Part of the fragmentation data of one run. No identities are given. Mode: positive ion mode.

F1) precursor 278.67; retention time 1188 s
```
112.87 (5)
124.82 (10)
146.83 (5)
148.87 (49)
158.45 (2)
162.62 (3)
166.57 (100)
181.51 (6)
191.85 (4)
193.84 (3)
203.22 (5)
204.43 (76)
207.81 (6)
215.21 (8)
220.68 (5)
224.17 (6)
227.02 (10)
233.96 (2)
236.67 (3)
242.79 (11)
246.81 (3)
249.93 (5)
259.75 (4)
260.60 (24)
268.31 (8)
278.88 (86)
```

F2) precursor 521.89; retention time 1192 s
```
253.34 (5)
287.79 (3)
296.48 (3)
297.72 (4)
299.04 (4)
300.53 (8)
311.36 (3)
333.58 (4)
350.61 (6)
351.67 (2)
365.47 (2)
383.43 (3)
390.67 (6)
395.34 (20)
409.57 (100)
410.51 (3)
504.43 (4)
505.76 (3)
520.30 (6)
522.08 (7)
```

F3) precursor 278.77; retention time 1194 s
```
114.86 (3)
145.42 (2)
146.55 (3)
148.74 (29)
162.83 (4)
164.44 (2)
166.61 (81)
203.11 (4)
204.47 (100)
218.56 (3)
220.85 (3)
221.64 (4)
222.33 (4)
240.90 (6)
243.83 (5)
246.22 (11)
250.81 (3)
260.59 (9)
268.11 (3)
278.83 (79)
```

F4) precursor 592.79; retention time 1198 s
```
338.58 (41)
377.67 (41)
427.25 (27)
435.31 (36)
478.84 (71)
479.92 (34)
480.95 (46)
483.36 (48)
537.01 (28)
547.51 (26)
566.24 (28)
569.25 (100)
592.87 (88)
```

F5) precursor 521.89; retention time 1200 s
```
177.01 (5)
251.02 (2)
297.54 (5)
298.27 (2)
299.50 (7)
319.64 (3)
350.99 (11)
365.45 (10)
390.70 (4)
392.21 (3)
395.47 (24)
406.71 (5)
407.62 (5)
409.64 (100)
410.60 (4)
470.94 (2)
483.44 (3)
488.90 (5)
502.65 (3)
522.10 (12)
```

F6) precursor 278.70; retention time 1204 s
```
86.43 (6)
114.52 (8)
115.70 (10)
120.81 (9)
122.71 (8)
136.54 (7)
142.77 (3)
146.83 (10)
148.82 (45)
166.70 (100)
180.38 (13)
182.89 (8)
194.01 (2)
202.63 (4)
203.95 (13)
204.61 (41)
214.90 (10)
222.42 (5)
241.04 (4)
242.17 (8)
250.47 (15)
251.11 (12)
259.50 (12)
260.42 (33)
261.13 (24)
261.89 (5)
277.15 (8)
278.99 (95)
```

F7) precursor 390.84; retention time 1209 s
```
112.49 (5)
148.87 (100)
162.90 (6)
166.63 (48)
180.65 (10)
259.82 (12)
260.54 (12)
277.73 (3)
278.66 (73)
```

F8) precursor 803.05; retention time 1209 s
```
284.72 (12)
317.66 (3)
397.74 (13)
412.89 (100)
433.95 (2)
572.26 (16)
604.96 (9)
635.02 (3)
688.25 (16)
692.22 (12)
803.40 (21)
```

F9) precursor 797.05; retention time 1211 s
```
240.13 (100)
358.84 (19)
454.96 (37)
609.34 (23)
618.22 (12)
650.05 (4)
667.67 (8)
692.89 (21)
732.23 (16)
778.08 (30)
792.47 (8)
797.30 (38)
```

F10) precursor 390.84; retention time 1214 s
```
112.68 (2)
148.87 (100)
162.80 (5)
166.66 (50)
180.64 (4)
259.32 (3)
260.40 (19)
278.63 (78)
```

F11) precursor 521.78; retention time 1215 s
```
221.83 (3)
264.98 (2)
285.12 (5)
298.34 (6)
299.34 (8)
300.56 (6)
311.36 (3)
331.72 (2)
333.94 (3)
350.74 (7)
365.40 (6)
390.53 (4)
395.57 (9)
409.64 (100)
503.09 (6)
504.42 (10)
522.03 (8)
```

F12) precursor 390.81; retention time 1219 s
```
112.58 (4)
148.89 (100)
162.80 (11)
166.66 (50)
180.64 (6)
259.45 (2)
260.33 (23)
278.62 (95)
```

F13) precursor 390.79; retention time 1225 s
```
112.40 (4)
148.89 (100)
162.86 (9)
165.84 (4)
166.66 (58)
180.62 (8)
258.69 (2)
259.55 (3)
260.39 (24)
278.64 (83)
```

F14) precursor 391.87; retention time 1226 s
```
112.58 (7)
148.88 (69)
162.80 (7)
165.99 (3)
166.66 (38)
180.51 (6)
258.34 (3)
259.13 (2)
260.33 (57)
278.64 (100)
```

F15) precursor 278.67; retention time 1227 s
```
82.69 (3)
108.95 (7)
112.48 (4)
120.68 (14)
135.70 (4)
144.49 (3)
148.98 (100)
162.93 (11)
165.38 (19)
166.53 (95)
168.63 (20)
178.80 (5)
180.44 (18)
190.10 (21)
201.40 (9)
202.98 (10)
204.42 (30)
209.69 (11)
215.68 (8)
222.87 (2)
231.86 (7)
232.91 (13)
234.12 (9)
242.68 (23)
245.20 (13)
260.48 (32)
261.09 (6)
278.87 (72)
```

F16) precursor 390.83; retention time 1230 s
```
112.60 (4)
148.87 (100)
162.89 (11)
166.66 (52)
180.59 (7)
259.33 (4)
260.42 (28)
277.82 (6)
278.66 (87)
```

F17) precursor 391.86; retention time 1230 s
```
112.63 (4)
148.88 (67)
162.86 (4)
166.64 (30)
180.61 (4)
259.79 (15)
260.47 (38)
277.54 (3)
278.62 (100)
```

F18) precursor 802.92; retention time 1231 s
```
412.79 (58)
443.05 (29)
452.13 (13)
504.75 (24)
510.87 (26)
532.25 (12)
548.60 (12)
636.92 (9)
637.91 (17)
645.93 (35)
668.36 (74)
670.71 (44)
701.54 (10)
706.13 (13)
714.76 (23)
767.17 (24)
784.42 (18)
786.40 (5)
803.25 (100)
```

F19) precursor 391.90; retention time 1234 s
```
112.55 (5)
148.87 (87)
162.89 (5)
166.62 (37)
180.61 (4)
257.99 (3)
259.16 (7)
260.33 (58)
278.08 (14)
278.71 (100)
```

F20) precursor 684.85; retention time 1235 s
```
298.25 (3)
354.83 (11)
355.90 (6)
358.51 (23)
359.48 (7)
372.30 (6)
373.47 (3)
386.29 (3)
428.76 (100)
429.74 (28)
444.73 (4)
446.21 (2)
460.59 (7)
666.53 (4)
```

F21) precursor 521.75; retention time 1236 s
```
283.40 (3)
287.87 (4)
292.09 (2)
297.58 (12)
298.50 (6)
299.81 (9)
300.51 (12)
301.42 (4)
312.27 (9)
318.89 (3)
336.90 (5)
351.47 (10)
365.48 (22)
384.58 (5)
394.97 (10)
395.64 (13)
397.35 (5)
407.31 (3)
408.59 (6)
409.65 (100)
431.84 (3)
440.90 (3)
446.49 (4)
489.10 (5)
492.99 (3)
503.03 (3)
504.68 (19)
521.88 (7)
```

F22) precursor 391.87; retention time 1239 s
```
112.57 (7)
148.89 (82)
162.87 (7)
166.63 (38)
180.68 (5)
259.19 (3)
260.34 (53)
277.51 (3)
278.64 (100)
```

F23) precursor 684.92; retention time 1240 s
```
284.64 (2)
326.73 (2)
354.85 (9)
356.85 (3)
357.91 (5)
358.60 (12)
359.48 (11)
370.59 (4)
372.62 (8)
373.60 (2)
386.28 (3)
387.43 (2)
427.89 (3)
428.77 (100)
429.77 (39)
444.74 (3)
447.32 (3)
460.44 (11)
461.62 (2)
683.16 (6)
```

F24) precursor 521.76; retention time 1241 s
```
229.13 (3)
239.34 (12)
290.77 (4)
296.20 (4)
297.52 (9)
298.53 (5)
299.54 (12)
300.44 (15)
314.18 (4)
333.40 (9)
349.43 (5)
351.30 (3)
365.58 (19)
391.55 (3)
395.52 (28)
397.44 (8)
407.55 (7)
409.64 (100)
419.88 (3)
427.33 (3)
451.60 (3)
472.00 (6)
491.85 (5)
502.85 (4)
503.93 (9)
504.70 (8)
506.49 (4)
522.13 (3)
```

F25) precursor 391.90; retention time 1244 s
```
112.42 (5)
148.85 (67)
162.89 (4)
166.65 (36)
180.66 (7)
259.15 (7)
260.42 (47)
277.92 (7)
278.67 (100)
279.64 (3)
```

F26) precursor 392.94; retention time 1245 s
```
111.82 (5)
112.74 (5)
113.69 (8)
148.84 (83)
149.89 (34)
150.92 (3)
162.69 (4)
163.81 (6)
166.66 (29)
167.72 (15)
168.54 (4)
180.73 (9)
181.50 (3)
257.00 (3)
257.92 (5)
259.21 (4)
260.32 (33)
261.41 (54)
262.61 (3)
278.60 (44)
279.68 (100)
280.68 (11)
```

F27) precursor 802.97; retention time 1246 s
```
356.75 (7)
372.70 (12)
413.02 (69)
500.81 (48)
575.15 (4)
638.76 (5)
645.56 (15)
655.99 (7)
675.89 (70)
684.08 (32)
741.90 (12)
758.27 (100)
801.36 (28)
803.00 (5)
```

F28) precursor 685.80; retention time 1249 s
```
238.94 (2)
298.34 (2)
299.26 (5)
354.81 (7)
355.82 (12)
356.76 (6)
358.36 (27)
359.43 (14)
360.47 (10)
370.59 (3)
372.51 (4)
373.40 (4)
374.43 (4)
387.43 (6)
390.28 (3)
391.16 (3)
407.26 (2)
428.20 (4)
428.81 (81)
429.77 (100)
430.75 (33)
445.75 (4)
460.52 (18)
461.62 (4)
462.47 (8)
651.08 (2)
667.54 (5)
```

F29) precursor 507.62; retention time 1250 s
```
239.45 (19)
269.07 (13)
286.79 (6)
306.75 (5)
323.14 (16)
324.25 (6)
341.00 (10)
365.43 (20)
370.05 (39)
375.89 (11)
376.90 (16)
390.21 (14)
390.99 (36)
391.91 (100)
394.66 (47)
395.74 (39)
397.59 (15)
401.60 (22)
406.17 (17)
411.79 (10)
427.33 (35)
461.01 (12)
475.75 (8)
477.21 (5)
478.92 (15)
486.74 (17)
489.07 (44)
492.43 (8)
```

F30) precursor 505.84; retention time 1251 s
```
207.25 (13)
243.64 (7)
300.48 (12)
301.47 (12)
313.22 (22)
314.99 (21)
334.88 (37)
340.06 (6)
343.98 (26)
347.70 (11)
354.21 (23)
358.81 (15)
365.66 (13)
380.80 (15)
390.62 (77)
391.89 (69)
394.01 (9)
416.68 (14)
441.69 (13)
445.04 (27)
453.03 (10)
477.37 (9)
488.52 (100)
496.55 (4)
502.76 (14)
505.60 (52)
```

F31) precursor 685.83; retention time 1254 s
```
284.67 (6)
286.66 (4)
298.32 (3)
354.75 (10)
355.72 (10)
356.64 (3)
358.33 (17)
359.50 (11)
360.29 (8)
370.72 (2)
371.85 (4)
372.78 (7)
373.63 (3)
386.37 (3)
387.56 (5)
428.82 (52)
429.77 (100)
430.69 (23)
445.89 (5)
446.79 (3)
460.41 (5)
461.42 (7)
667.50 (7)
```

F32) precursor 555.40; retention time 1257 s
```
239.99 (11)
278.90 (17)
292.58 (21)
304.69 (10)
325.47 (19)
326.32 (53)
326.95 (6)
370.25 (59)
371.65 (100)
373.86 (8)
393.79 (10)
408.48 (9)
425.04 (27)
426.03 (7)
439.57 (8)
480.95 (35)
491.13 (6)
505.78 (7)
508.74 (19)
513.91 (31)
519.43 (32)
```

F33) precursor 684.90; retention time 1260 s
```
238.60 (2)
294.80 (3)
298.62 (2)
325.08 (2)
343.34 (3)
354.77 (10)
355.87 (3)
357.88 (3)
358.58 (23)
359.53 (6)
370.92 (2)
371.59 (2)
372.53 (4)
373.54 (2)
386.65 (3)
428.77 (100)
429.84 (35)
460.24 (12)
461.39 (7)
```

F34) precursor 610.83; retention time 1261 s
```
284.64 (5)
298.54 (13)
299.69 (3)
354.77 (100)
355.79 (9)
370.62 (10)
371.69 (2)
372.42 (4)
385.71 (3)
386.46 (47)
387.36 (4)
414.43 (3)
576.31 (2)
577.95 (4)
592.55 (13)
609.02 (4)
610.97 (2)
```

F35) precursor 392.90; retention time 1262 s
```
112.57 (8)
113.74 (6)
121.84 (4)
148.94 (74)
149.92 (42)
150.91 (4)
162.81 (3)
166.66 (27)
167.66 (17)
168.58 (3)
180.66 (10)
181.51 (3)
259.58 (5)
260.54 (47)
261.51 (38)
277.73 (10)
278.69 (61)
279.64 (100)
280.64 (11)
374.71 (4)
```

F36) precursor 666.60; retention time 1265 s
```
208.42 (50)
325.98 (100)
351.08 (96)
476.57 (55)
514.40 (35)
609.65 (93)
661.59 (86)
```

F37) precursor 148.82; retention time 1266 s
```
85.82 (6)
99.83 (6)
100.75 (2)
116.65 (1)
120.66 (3)
121.85 (4)
129.73 (5)
130.47 (3)
131.61 (2)
147.28 (4)
148.86 (100)
```

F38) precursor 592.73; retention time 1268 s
```
244.79 (100)
336.32 (17)
370.72 (40)
411.46 (30)
421.28 (34)
444.02 (38)
468.27 (38)
479.53 (13)
496.81 (13)
547.11 (79)
574.45 (12)
575.24 (15)
592.82 (29)
```

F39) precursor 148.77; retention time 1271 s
```
72.74 (1)
85.51 (2)
106.72 (2)
121.67 (1)
129.53 (7)
130.71 (7)
131.85 (1)
134.44 (2)
147.03 (1)
148.86 (100)
```

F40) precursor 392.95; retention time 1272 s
```
112.34 (4)
113.32 (3)
148.86 (100)
149.88 (56)
162.86 (7)
166.70 (31)
167.73 (33)
168.68 (11)
180.63 (14)
258.34 (3)
260.09 (22)
260.79 (21)
261.49 (33)
278.05 (6)
278.67 (60)
279.70 (88)
280.70 (18)
```

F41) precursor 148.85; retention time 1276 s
```
72.73 (6)
85.78 (4)
86.70 (2)
92.71 (2)
99.57 (1)
100.56 (5)
107.16 (2)
120.91 (6)
121.84 (2)
129.75 (4)
130.59 (5)
134.32 (4)
135.06 (1)
148.82 (100)
```

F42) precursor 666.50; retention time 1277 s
```
394.01 (5)
425.35 (16)
483.60 (9)
609.33 (33)
632.53 (14)
638.57 (5)
666.24 (100)
```

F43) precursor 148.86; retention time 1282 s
```
71.84 (2)
85.73 (6)
100.58 (4)
106.88 (2)
116.45 (2)
120.86 (8)
130.70 (5)
131.89 (1)
132.73 (2)
148.87 (100)
```

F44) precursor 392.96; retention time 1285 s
```
112.64 (4)
148.19 (2)
148.87 (92)
149.91 (58)
150.94 (6)
162.80 (11)
163.83 (2)
166.65 (38)
167.82 (34)
168.74 (5)
180.30 (2)
181.76 (3)
227.07 (3)
257.36 (2)
259.54 (21)
260.51 (34)
261.46 (62)
262.43 (6)
278.09 (4)
278.81 (67)
279.70 (100)
280.70 (20)
```

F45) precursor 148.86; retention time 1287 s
```
72.59 (1)
83.65 (3)
85.79 (6)
100.75 (5)
104.96 (1)
106.57 (1)
120.79 (3)
122.04 (2)
129.71 (4)
130.75 (5)
131.54 (3)
132.82 (5)
135.09 (1)
148.83 (100)
```

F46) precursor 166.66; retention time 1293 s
```
119.84 (100)
120.86 (37)
138.77 (9)
148.03 (4)
148.68 (27)
149.73 (7)
164.86 (6)
166.86 (99)
```

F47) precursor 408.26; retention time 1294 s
```
148.68 (11)
165.60 (15)
166.59 (17)
182.09 (100)
182.72 (36)
199.73 (8)
218.89 (8)
242.75 (75)
260.67 (5)
274.63 (13)
275.99 (35)
278.18 (15)
279.07 (25)
302.79 (5)
311.87 (36)
316.76 (5)
324.81 (7)
331.21 (25)
331.82 (5)
359.89 (25)
372.73 (10)
375.87 (45)
376.67 (10)
388.61 (7)
389.54 (31)
390.72 (75)
408.24 (94)
```

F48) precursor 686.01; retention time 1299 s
```
240.77 (6)
286.55 (5)
342.25 (5)
354.75 (8)
355.80 (12)
356.99 (13)
358.33 (20)
358.94 (10)
359.67 (13)
360.39 (22)
372.85 (13)
374.33 (6)
386.48 (4)
387.52 (3)
388.34 (3)
392.22 (4)
418.89 (3)
428.76 (80)
429.82 (100)
430.78 (95)
445.65 (6)
460.79 (11)
461.61 (15)
462.47 (11)
521.20 (4)
667.77 (4)
684.10 (5)
685.79 (11)
```

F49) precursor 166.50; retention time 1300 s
```
106.52 (7)
110.73 (7)
119.88 (100)
120.95 (26)
138.64 (8)
148.66 (34)
149.88 (3)
166.90 (77)
```

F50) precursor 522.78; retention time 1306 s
```
174.88 (2)
181.89 (3)
238.91 (3)
298.79 (5)
364.69 (3)
365.44 (4)
390.06 (5)
390.77 (100)
395.58 (11)
409.65 (66)
410.60 (17)
503.60 (2)
505.71 (7)
522.94 (15)
```

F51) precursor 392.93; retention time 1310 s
```
112.62 (7)
148.86 (79)
149.91 (53)
150.84 (10)
162.91 (5)
166.65 (53)
167.65 (29)
168.67 (9)
180.54 (12)
181.54 (5)
182.71 (2)
194.07 (2)
257.12 (3)
259.36 (3)
260.33 (31)
261.37 (38)
262.44 (2)
278.67 (62)
279.64 (100)
280.67 (20)
```

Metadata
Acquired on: LCQ Advantage
Run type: medium control
Treatment: taurolithocholic acid (TLCA)
Data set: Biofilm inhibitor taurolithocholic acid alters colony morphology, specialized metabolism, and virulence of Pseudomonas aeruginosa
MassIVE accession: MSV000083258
